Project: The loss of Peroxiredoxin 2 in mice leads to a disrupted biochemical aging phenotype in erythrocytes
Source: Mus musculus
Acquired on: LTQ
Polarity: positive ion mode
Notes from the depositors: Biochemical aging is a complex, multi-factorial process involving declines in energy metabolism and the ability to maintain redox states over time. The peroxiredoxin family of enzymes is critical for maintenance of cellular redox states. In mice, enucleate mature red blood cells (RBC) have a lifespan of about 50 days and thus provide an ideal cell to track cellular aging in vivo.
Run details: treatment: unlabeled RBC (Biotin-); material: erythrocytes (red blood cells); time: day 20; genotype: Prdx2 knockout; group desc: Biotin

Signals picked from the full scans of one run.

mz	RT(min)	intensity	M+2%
761.6	4.83	2.5e5	-
740.5	4.83	1.7e5	-
627.5	4.83	1.6e5	-
745.9	4.83	1.4e5	-
613.0	4.83	1.3e5	-
620.2	4.83	1.3e5	-
749.3	4.83	1.2e5	-
736.7	4.83	9.6e4	-
742.4	4.83	9.3e4	-
936.5	4.83	9.2e4	-
947.3	4.83	8.7e4	-
228.2	4.83	7.7e4	-
733.3	4.83	7.4e4	-
611.8	4.83	7.2e4	-
637.7	4.84	4.3e5	-
645.0	4.84	4.0e5	-
645.9	4.84	3.4e5	-
770.3	4.84	2.7e5	-
635.0	4.84	2.5e5	-
763.1	4.84	2.2e5	-
632.1	4.84	2.1e5	-
642.2	4.84	1.7e5	-
758.0	4.84	1.6e5	-
772.0	4.84	1.6e5	-
549.5	4.84	1.4e5	-
555.4	4.84	1.1e5	-
628.9	4.84	8.6e4	-
653.1	4.85	3.3e5	28
661.3	4.85	2.4e5	-
652.2	4.85	2.3e5	-
787.9	4.85	2.0e5	-
664.1	4.85	1.8e5	-
796.9	4.85	1.7e5	-
563.3	4.85	1.1e5	-
568.8	4.85	1.1e5	-
789.7	4.85	9.5e4	-
656.8	4.85	9.2e4	-
649.1	4.85	9.0e4	-
657.6	4.85	8.7e4	-
561.7	4.85	8.6e4	-
651.0	4.85	8.4e4	-
674.4	4.85	2.5e5	-
675.2	4.85	2.3e5	-
659.6	4.85	1.9e5	-
580.5	4.85	1.9e5	-
581.4	4.85	1.7e5	-
660.5	4.85	1.6e5	-
574.3	4.85	1.5e5	-
575.0	4.85	1.5e5	-
668.5	4.85	1.4e5	-
569.6	4.85	1.4e5	-
806.4	4.85	1.3e5	-
562.2	4.85	1.2e5	-
671.4	4.85	1.0e5	-
681.8	4.86	4.0e5	-
593.3	4.86	2.9e5	-
587.0	4.86	2.9e5	-
690.0	4.86	1.6e5	-
823.2	4.86	1.4e5	-
805.4	4.86	1.2e5	-
697.2	4.86	1.2e5	-
606.5	4.86	1.1e5	-
686.1	4.86	1.0e5	-
693.6	4.86	8.8e4	-
814.2	4.86	8.1e4	-
815.5	4.86	7.1e4	-
703.7	4.87	1.9e5	-
599.9	4.87	1.8e5	-
612.3	4.87	1.7e5	-
719.4	4.87	1.0e5	-
705.2	4.87	7.9e4	-
619.0	4.87	7.7e4	-
618.3	4.87	1.3e5	-
631.2	4.87	1.3e5	-
625.4	4.87	7.6e4	-
186.2	4.89	3.6e5	-
403.9	4.91	7.6e4	15
225.2	4.92	1.6e5	-
218.1	4.92	1.0e5	-
304.2	4.92	7.5e4	-
344.3	4.93	2.0e5	-
288.3	4.93	1.4e5	-
542.2	4.94	8.3e4	-
377.2	4.95	8.3e4	-
346.9	4.96	2.4e5	10
346.0	4.96	1.6e5	-
330.1	4.96	7.4e4	-
345.2	4.97	7.2e4	-
394.5	4.99	7.2e4	-
102.2	4.99	3.3e5	-
311.2	5.00	7.6e4	-
332.2	5.01	1.7e5	18
248.0	5.04	2.3e5	18
231.1	5.04	1.1e5	-
253.2	5.04	8.7e4	-
292.0	5.04	7.8e5	3
297.2	5.04	3.1e5	-
372.3	5.04	1.5e5	-
300.2	5.06	6.1e5	-
232.0	5.06	6.0e5	17
